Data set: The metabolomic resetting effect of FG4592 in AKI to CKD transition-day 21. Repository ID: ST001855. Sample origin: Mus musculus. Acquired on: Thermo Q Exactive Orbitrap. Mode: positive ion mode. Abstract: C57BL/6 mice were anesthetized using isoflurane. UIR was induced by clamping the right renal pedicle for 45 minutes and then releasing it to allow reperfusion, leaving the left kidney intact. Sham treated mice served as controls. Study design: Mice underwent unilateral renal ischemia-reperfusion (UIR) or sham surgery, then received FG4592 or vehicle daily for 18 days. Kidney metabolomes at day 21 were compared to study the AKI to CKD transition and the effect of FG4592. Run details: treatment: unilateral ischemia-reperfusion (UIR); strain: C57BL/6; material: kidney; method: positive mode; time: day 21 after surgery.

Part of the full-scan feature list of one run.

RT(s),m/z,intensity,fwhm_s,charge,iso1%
322,128.0,2.3e5,33,-,-
322,296.1,2.2e5,6,-,-
322,112.1,2.2e5,39,-,-
323,128.1,9.9e5,9,-,-
323,144.1,4.9e5,8,-,-
323,151.1,4.4e5,5,-,-
323,245.1,2.3e5,11,-,-
323,182.1,2.1e5,11,-,-
325,301.1,8.5e5,109,-,-
325,115.0,4.1e5,29,-,-
325,132.0,4.0e5,67,-,-
325,99.5,3.4e5,179,-,-
325,146.1,3.3e5,14,-,-
325,140.1,3.2e5,51,-,-
325,206.1,3.0e5,20,-,-
325,160.1,2.4e5,42,-,-
325,100.1,2.2e5,27,-,-
325,215.1,2.1e5,14,-,-
325,188.1,2.0e5,9,-,-
327,150.0,1.7e6,9,-,-
327,153.0,1.2e6,11,-,-
327,310.2,8.1e5,17,-,-
327,155.1,7.0e5,18,-,-
327,126.1,6.7e5,26,-,-
327,111.1,4.3e5,26,-,-
327,199.1,4.0e5,5,-,-
327,237.2,3.8e5,8,-,-
327,133.1,2.3e5,17,-,-
327,180.1,1.7e5,24,-,-
328,101.1,1.7e6,6,-,-
328,90.5,5.3e5,87,-,-
328,125.1,2.4e5,79,-,-
330,205.1,2.4e6,50,-,-
330,171.1,2.1e6,8,1,12
330,102.1,1.6e6,9,-,-
330,145.0,1.4e6,24,-,-
330,285.1,1.2e6,6,-,-
330,120.1,2.7e5,145,-,-
330,99.0,1.8e5,20,-,-
330,177.1,1.7e5,8,-,-
330,572.5,1.6e5,8,-,-
331,102.0,8.6e5,8,-,-
331,166.1,7.6e5,8,1,20
331,127.1,6.3e5,6,-,-
331,199.2,4.8e5,8,1,18
331,155.1,3.1e5,12,-,-
331,187.1,2.8e5,24,-,-
333,194.1,2.6e6,17,1,10
333,367.1,1.2e6,5,-,-
333,145.0,1.2e6,8,-,-
333,279.0,7.1e5,9,-,-
333,222.1,6.0e5,9,-,-
333,208.1,5.7e5,11,1,15
333,144.1,5.2e5,11,-,-
333,326.1,5.1e5,9,-,-
333,223.1,4.9e5,53,-,-
333,156.0,4.0e5,24,-,-
333,282.1,2.9e5,11,-,-
333,217.1,1.8e5,11,-,-
333,236.1,1.6e5,32,-,-
334,224.1,1.5e6,15,-,-
334,150.0,1.4e6,9,-,-
334,251.0,1.2e6,6,1,13
334,279.1,9.1e5,11,-,-
334,148.0,8.9e5,6,1,13
334,314.0,6.2e5,6,-,-
334,342.1,5.5e5,6,-,-
334,107.1,5.4e5,24,-,-
334,223.0,5.3e5,6,-,-
334,138.1,4.2e5,48,-,-
334,350.9,4.1e5,6,-,-
334,178.0,3.2e5,8,-,-
334,204.1,2.9e5,6,-,-
334,392.0,2.8e5,8,-,-
334,349.9,2.6e5,6,-,-
334,129.1,2.6e5,22,-,-
334,391.0,2.5e5,6,-,-
334,297.0,2.3e5,6,-,-
334,647.0,2.1e5,6,-,-
334,148.1,1.9e5,36,-,-
334,188.5,1.7e5,8,-,-
334,110.5,1.6e5,23,-,-
336,171.1,1.8e6,11,-,-
336,101.1,1.5e6,8,-,-
336,247.1,8.2e5,8,-,-
336,153.1,2.4e5,15,-,-
336,277.1,1.7e5,26,-,-
337,98.5,1.4e6,386,-,-
337,250.1,9.3e5,6,-,-
337,153.0,7.2e5,13,-,-
337,151.1,6.2e5,9,-,-
337,138.1,3.6e5,6,-,-
337,160.0,2.1e5,25,-,-
337,152.1,2.0e5,6,-,-
337,210.1,1.6e5,8,-,-
337,241.1,1.5e5,8,-,-
339,155.0,1.8e6,8,-,-
339,128.1,8.1e5,27,-,-
339,199.2,4.9e5,38,-,-
339,111.0,4.6e5,41,-,-
339,246.1,3.6e5,6,-,-
339,128.1,2.6e5,39,-,-
339,130.0,1.9e5,9,-,-
340,120.1,1.8e6,6,1,11
340,222.1,6.8e5,10,-,-
340,328.1,6.2e5,6,-,-
340,130.1,6.1e5,20,1,13
340,138.1,4.9e5,9,-,-
340,368.2,4.2e5,9,-,-
340,151.1,3.5e5,6,-,-
340,115.0,3.3e5,196,-,-
340,171.1,2.0e5,10,-,-
340,152.1,1.6e5,10,-,-
342,123.1,1.4e6,9,-,-
342,144.1,1.0e6,26,-,-
342,158.1,4.2e5,74,-,-
342,90.5,3.9e5,9,-,-
342,268.1,3.6e5,13,-,-
342,99.1,3.2e5,18,-,-
342,131.1,2.8e5,6,-,-
342,179.1,2.5e5,10,-,-
342,170.1,2.0e5,35,-,-
342,209.1,1.8e5,12,-,-
343,131.0,1.8e6,6,-,-
343,101.1,1.8e6,10,-,-
343,113.0,1.7e6,6,-,-
343,127.0,1.7e6,54,-,-
343,310.1,1.1e6,6,-,-
343,246.1,9.1e5,4,-,-
343,136.1,7.5e5,27,-,-
343,221.1,6.2e5,26,-,-
343,144.1,5.8e5,39,-,-
343,143.1,4.6e5,12,-,-
343,462.1,4.0e5,6,-,-
343,137.1,2.9e5,15,-,-
343,89.5,2.7e5,170,-,-
343,153.1,2.3e5,13,-,-
343,182.1,2.3e5,12,-,-
343,193.1,2.2e5,31,-,-
343,137.1,2.0e5,36,-,-
343,192.1,1.9e5,15,-,-
343,117.1,1.8e5,21,-,-
343,221.2,1.7e5,10,-,-
343,143.1,1.6e5,7,-,-
344,118.1,1.8e6,9,-,-
344,103.1,1.6e6,6,-,-
344,444.2,1.2e6,7,1,24
344,102.0,1.0e6,47,-,-
344,116.1,9.5e5,10,-,-
344,126.1,6.9e5,21,-,-
344,93.1,5.9e5,247,-,-
344,144.1,5.6e5,9,-,-
344,111.0,5.6e5,4,-,-
344,249.1,4.5e5,99,-,-
344,121.1,4.1e5,9,-,-
344,196.1,3.1e5,7,-,-
344,174.1,3.0e5,107,-,-
344,150.1,2.5e5,44,-,-
344,129.1,2.4e5,6,-,-
344,211.1,2.2e5,30,-,-
344,225.1,2.1e5,6,-,-
346,131.0,2.2e6,6,-,-
346,205.1,1.8e6,12,1,15
346,102.1,1.8e6,9,1,5
346,103.1,1.7e6,7,-,-
346,150.0,1.7e6,15,-,-
346,298.1,1.7e6,12,1,14
346,169.1,5.7e5,7,-,-
346,190.1,5.7e5,10,-,-
346,107.0,4.6e5,6,-,-
346,91.1,4.2e5,6,-,-
346,146.1,4.1e5,21,-,-
346,142.0,2.9e5,12,-,-
346,148.1,2.6e5,10,-,-
346,276.2,2.1e5,22,-,-
346,141.1,1.6e5,39,-,-
346,262.2,1.5e5,15,-,-
347,310.1,1.2e6,8,-,-
347,177.1,9.6e5,4,1,17
347,207.1,8.3e5,10,-,-
347,172.1,6.4e5,9,1,12
347,129.1,2.8e5,7,-,-
347,162.1,2.3e5,9,-,-
347,171.1,2.0e5,12,-,-
347,220.1,1.9e5,9,-,-
347,99.0,1.7e5,29,-,-
349,155.0,2.1e6,9,1,6
349,290.2,8.0e5,8,1,18
349,267.1,6.0e5,6,-,-
349,238.1,5.9e5,8,-,-
349,221.1,5.8e5,30,-,-
349,132.0,5.2e5,8,-,-
349,120.0,2.5e5,8,-,-
349,409.1,2.4e5,11,-,-
349,160.1,2.3e5,32,-,-
351,240.1,6.7e5,8,-,-
351,208.1,5.1e5,17,-,-
351,172.1,4.7e5,6,1,16
351,151.1,4.1e5,9,1,18
351,90.5,4.0e5,9,-,-
351,281.2,3.5e5,9,1,23
351,140.1,2.6e5,8,-,-
351,197.1,1.8e5,12,-,-
352,246.1,1.5e6,8,-,-
352,190.0,1.0e6,44,-,-
352,302.2,9.7e5,6,1,13
352,102.0,7.0e5,18,1,12
352,281.0,6.9e5,6,1,12
352,268.1,6.7e5,6,-,-
352,309.0,6.5e5,6,-,-
352,136.1,6.3e5,9,-,-
352,148.0,6.2e5,8,-,-
352,107.1,5.5e5,21,-,-
352,311.1,4.0e5,9,-,-
352,129.1,3.8e5,48,-,-
352,261.1,2.4e5,6,-,-
352,185.1,2.1e5,33,-,-
352,349.0,1.9e5,6,-,-
354,146.1,1.6e6,6,-,-
354,125.1,5.3e5,6,-,-
354,199.2,5.1e5,14,1,12
354,167.0,3.7e5,28,-,-
354,497.1,3.1e5,5,-,-
355,194.1,1.3e6,17,-,-
355,297.1,1.1e6,8,-,-
355,107.1,5.4e5,8,-,-
355,125.1,3.6e5,9,-,-
355,237.2,3.5e5,11,-,-
355,173.0,2.4e5,68,-,-
355,153.1,2.4e5,44,-,-
355,122.1,1.9e5,21,-,-
357,153.1,3.3e5,8,-,-
357,156.1,1.5e5,15,-,-
358,384.1,2.6e6,6,1,16
358,298.1,1.5e6,6,-,-
358,252.1,4.6e5,6,-,-
358,138.1,3.5e5,5,-,-
358,321.1,3.2e5,5,-,-
358,271.1,2.4e5,6,-,-
358,181.1,1.8e5,14,-,-
360,240.2,2.2e6,6,1,10
360,195.1,1.6e6,6,-,-
360,145.0,1.1e6,28,-,-
360,217.1,8.8e5,6,1,9
360,220.1,7.0e5,6,-,-
360,312.1,5.6e5,6,-,-
360,227.1,3.6e5,6,-,-
360,99.1,2.9e5,29,-,-
360,187.1,2.6e5,8,-,-
360,160.1,2.5e5,20,-,-
360,245.1,2.3e5,15,-,-
360,180.1,1.9e5,12,-,-
360,141.1,1.7e5,6,-,-
360,181.1,1.6e5,17,-,-
361,342.1,1.7e6,6,1,17
361,144.1,8.2e5,8,1,10
361,382.1,4.5e5,8,1,17
361,298.1,4.1e5,6,-,-
361,144.1,3.7e5,12,-,-
361,208.1,3.5e5,9,-,-
361,237.2,3.4e5,8,-,-
361,281.2,3.3e5,8,-,-
361,155.1,2.1e5,33,-,-
361,100.1,1.7e5,26,-,-
361,141.1,1.5e5,8,-,-
363,171.1,2.0e6,11,-,-
363,242.1,1.7e6,6,1,16
363,128.1,1.5e6,6,-,-
363,202.1,5.0e5,6,-,-
363,151.1,4.9e5,8,-,-
363,188.1,4.7e5,6,-,-
363,206.1,2.8e5,11,-,-
363,184.1,2.6e5,6,-,-
363,183.1,1.9e5,11,-,-
363,110.5,1.6e5,9,-,-
364,246.1,1.1e6,6,-,-
364,196.1,5.3e5,8,-,-
364,279.1,5.0e5,6,-,-
364,137.1,2.5e5,12,-,-
366,243.2,2.3e6,4,-,-
366,485.4,1.4e6,4,-,-
366,391.3,7.4e5,25,-,-
366,243.7,5.9e5,4,-,-
366,107.1,5.7e5,42,-,-
366,192.1,3.2e5,15,-,-
366,318.2,2.2e5,4,-,-
366,168.1,2.2e5,26,-,-
366,202.1,1.7e5,25,-,-
367,224.1,7.2e5,6,-,-
367,111.1,4.8e5,38,-,-
367,223.1,4.7e5,9,-,-
367,225.2,3.7e5,6,-,-
367,247.1,3.7e5,4,-,-
367,206.1,2.6e5,8,-,-
367,174.1,2.4e5,35,-,-
367,100.1,2.4e5,47,-,-
369,128.1,7.7e5,8,-,-
369,158.1,4.8e5,37,-,-
369,257.1,3.8e5,6,-,-
369,225.1,3.7e5,6,-,-
369,189.1,2.8e5,9,-,-
369,203.1,2.3e5,8,-,-
369,190.1,1.8e5,8,-,-
370,102.1,1.6e6,6,-,-
370,190.0,1.2e6,17,1,6
370,224.1,7.4e5,12,-,-
370,178.1,6.7e5,8,-,-
370,252.2,1.8e5,18,-,-
370,154.1,1.8e5,17,-,-
370,165.1,1.7e5,6,-,-
370,331.3,1.7e5,56,-,-
372,126.1,6.4e5,17,-,-
372,178.1,4.2e5,8,-,-
372,187.1,3.0e5,6,-,-
372,238.1,2.8e5,12,-,-
372,151.1,2.1e5,12,-,-
372,436.3,1.6e5,54,-,-
372,141.1,1.5e5,12,-,-
373,232.2,1.9e6,8,1,11
373,169.1,3.0e5,25,-,-
373,140.0,2.6e5,65,-,-
373,182.1,1.5e5,11,-,-
375,303.2,2.7e6,5,-,-
375,205.1,2.0e6,8,-,-
375,171.1,2.0e6,15,-,-
375,200.0,1.3e6,11,1,4
375,166.1,8.1e5,12,-,-
375,167.0,4.1e5,23,-,-
375,138.1,4.0e5,20,-,-
375,170.1,2.9e5,8,-,-
375,216.1,2.5e5,8,-,-
375,211.1,2.4e5,19,-,-
375,117.1,2.2e5,20,-,-
375,120.1,1.8e5,35,-,-
377,128.1,7.9e5,8,-,-
377,107.1,4.9e5,9,-,-
377,169.1,3.3e5,6,-,-
377,227.1,3.2e5,8,-,-
377,208.1,3.1e5,18,-,-
377,139.0,2.3e5,32,-,-
377,255.1,1.9e5,8,-,-
377,185.1,1.8e5,35,-,-
377,317.1,1.7e5,38,-,-
378,139.1,1.7e6,8,1,6
378,151.1,9.0e5,5,-,-
378,237.2,3.0e5,21,-,-
378,100.1,2.8e5,35,-,-
378,121.1,2.1e5,21,-,-
380,102.1,8.8e5,8,-,-
380,151.1,8.2e5,8,-,-
380,90.5,4.9e5,29,-,-
380,180.1,2.3e5,52,-,-
380,99.1,2.3e5,14,-,-
380,179.1,2.3e5,52,-,-
380,149.1,1.6e5,12,-,-
381,232.2,1.5e6,6,-,-
381,229.2,1.4e6,8,1,8
381,523.3,1.3e6,5,-,-
381,244.2,1.0e6,5,-,-
381,144.1,4.9e5,17,-,-
381,151.1,4.3e5,12,-,-
381,120.1,3.9e5,15,-,-
381,110.5,2.4e5,14,-,-
381,133.1,2.2e5,11,-,-
381,172.2,2.1e5,44,-,-
383,194.1,2.8e6,5,1,18
383,200.0,1.4e6,29,-,-
383,121.0,7.2e5,15,-,-
383,247.1,4.5e5,8,-,-
383,222.1,4.2e5,31,-,-
383,195.1,3.3e5,11,-,-
383,151.1,2.4e5,6,-,-
383,137.1,2.2e5,9,-,-
383,141.1,2.2e5,9,-,-
384,204.1,1.0e6,6,1,14
384,301.1,1.0e6,53,-,-
384,90.5,4.0e5,6,-,-
384,264.2,1.8e5,9,-,-
386,171.1,2.3e6,11,-,-
386,200.0,1.4e6,8,-,-
386,123.1,1.4e6,49,-,-
386,128.1,9.2e5,12,-,-
386,304.2,5.2e5,6,-,-
386,199.2,5.1e5,15,-,-
386,228.1,4.6e5,6,-,-
386,224.0,3.2e5,8,-,-
386,122.5,3.1e5,28,-,-
386,174.1,2.8e5,22,-,-
386,100.1,2.6e5,6,-,-
386,157.0,2.5e5,59,-,-
386,110.5,2.3e5,17,-,-
386,249.1,2.2e5,20,-,-
386,84.1,2.1e5,36,-,-
386,168.1,1.9e5,21,-,-
386,169.1,1.9e5,11,-,-
386,220.0,1.9e5,11,-,-
386,117.1,1.9e5,21,-,-
387,224.1,8.5e5,8,-,-
387,396.1,6.5e5,8,-,-
387,167.0,3.8e5,30,-,-
